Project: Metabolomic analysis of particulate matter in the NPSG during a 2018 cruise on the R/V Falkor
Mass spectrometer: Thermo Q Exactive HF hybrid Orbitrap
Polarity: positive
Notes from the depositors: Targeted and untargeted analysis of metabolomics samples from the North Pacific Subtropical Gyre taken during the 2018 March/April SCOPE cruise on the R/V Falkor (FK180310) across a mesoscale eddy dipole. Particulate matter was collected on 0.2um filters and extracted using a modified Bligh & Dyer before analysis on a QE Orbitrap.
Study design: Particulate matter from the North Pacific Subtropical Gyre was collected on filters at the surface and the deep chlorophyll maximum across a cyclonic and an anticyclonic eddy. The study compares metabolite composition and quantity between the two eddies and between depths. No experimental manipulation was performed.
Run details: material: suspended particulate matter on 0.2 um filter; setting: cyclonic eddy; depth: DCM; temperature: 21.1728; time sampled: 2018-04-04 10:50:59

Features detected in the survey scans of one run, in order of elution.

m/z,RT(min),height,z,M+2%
275.149,7.44,6.6e4,-,-
185.154,7.44,5.8e4,-,-
115.123,7.44,5.2e4,-,-
158.118,7.46,3.4e5,-,-
181.127,7.46,2.8e5,-,-
126.896,7.46,1.2e5,-,-
164.101,7.46,7.6e4,-,-
124.112,7.46,5.5e4,-,-
130.050,7.46,5.4e4,-,-
188.092,7.46,4.8e4,-,-
139.087,7.46,4.5e4,-,-
147.092,7.47,5.0e4,-,-
289.165,7.49,5.3e4,-,-
204.965,7.50,1.6e5,-,-
242.880,7.50,1.0e5,-,-
76.103,7.50,9.3e4,-,-
399.755,7.50,7.9e4,-,-
244.878,7.50,6.1e4,-,-
410.239,7.50,5.7e4,-,-
243.993,7.52,8.8e4,-,-
169.097,7.52,7.7e4,-,-
395.759,7.52,6.7e4,-,-
102.067,7.52,6.2e4,-,-
153.127,7.52,6.1e4,-,-
207.138,7.52,5.8e4,-,-
192.123,7.52,5.5e4,-,-
313.144,7.52,5.0e4,-,-
127.112,7.52,4.5e4,-,-
241.960,7.53,2.9e5,-,-
176.128,7.53,2.9e5,-,-
94.546,7.53,2.7e5,-,-
281.909,7.53,1.8e5,-,-
339.833,7.53,8.8e4,-,-
114.987,7.53,8.5e4,-,-
373.095,7.53,8.5e4,-,-
290.860,7.53,5.9e4,-,-
448.254,7.53,5.1e4,-,-
119.069,7.53,5.1e4,-,-
336.326,7.53,4.6e4,-,-
312.888,7.53,4.3e4,-,-
243.958,7.55,2.9e5,-,-
397.757,7.55,1.2e5,-,-
200.934,7.55,1.2e5,-,-
245.991,7.55,9.0e4,-,-
116.985,7.55,9.0e4,-,-
226.946,7.55,7.3e4,-,-
167.154,7.55,6.1e4,-,-
349.885,7.55,5.9e4,-,-
264.181,7.55,5.2e4,-,-
101.080,7.55,4.9e4,-,-
105.043,7.55,4.8e4,-,-
391.284,7.55,4.8e4,-,-
173.117,7.55,4.5e4,-,-
77.110,7.56,3.3e5,-,-
288.862,7.56,1.0e5,-,-
341.831,7.56,8.4e4,-,-
299.884,7.56,8.4e4,-,-
224.949,7.56,6.0e4,-,-
358.223,7.56,5.5e4,-,-
240.882,7.56,5.1e4,-,-
258.134,7.58,1.3e5,-,-
202.932,7.58,1.3e5,-,-
242.947,7.58,8.4e4,-,-
165.063,7.58,7.7e4,-,-
352.233,7.58,6.1e4,-,-
294.155,7.58,5.3e4,-,-
438.270,7.58,4.6e4,-,-
259.154,7.58,4.5e4,-,-
185.957,7.59,6.9e4,-,-
159.117,7.61,5.1e4,-,-
87.056,7.62,5.4e4,-,-
257.102,7.62,4.6e4,-,-
202.967,7.64,1.4e5,-,-
404.265,7.64,5.2e4,-,-
271.191,7.65,5.8e4,-,-
260.922,7.65,5.2e4,-,-
207.073,7.65,4.8e4,-,-
84.012,7.67,9.9e4,-,-
185.154,7.67,5.2e4,-,-
167.047,7.68,7.2e4,-,-
128.954,7.68,6.1e4,-,-
432.259,7.68,5.0e4,-,-
111.067,7.68,4.6e4,-,-
190.144,7.70,8.0e4,-,-
329.196,7.70,5.1e4,-,-
187.108,7.71,7.3e4,-,-
167.143,7.71,5.9e4,-,-
173.081,7.71,5.7e4,-,-
203.092,7.71,5.6e4,-,-
391.284,7.71,5.4e4,-,-
352.233,7.71,4.9e4,-,-
244.944,7.73,1.0e5,-,-
168.044,7.73,9.0e4,-,-
347.887,7.73,6.7e4,-,-
259.118,7.73,5.7e4,-,-
218.103,7.73,5.5e4,-,-
268.155,7.73,4.8e4,-,-
297.133,7.73,4.3e4,-,-
240.123,7.75,6.6e4,-,-
448.255,7.75,5.7e4,-,-
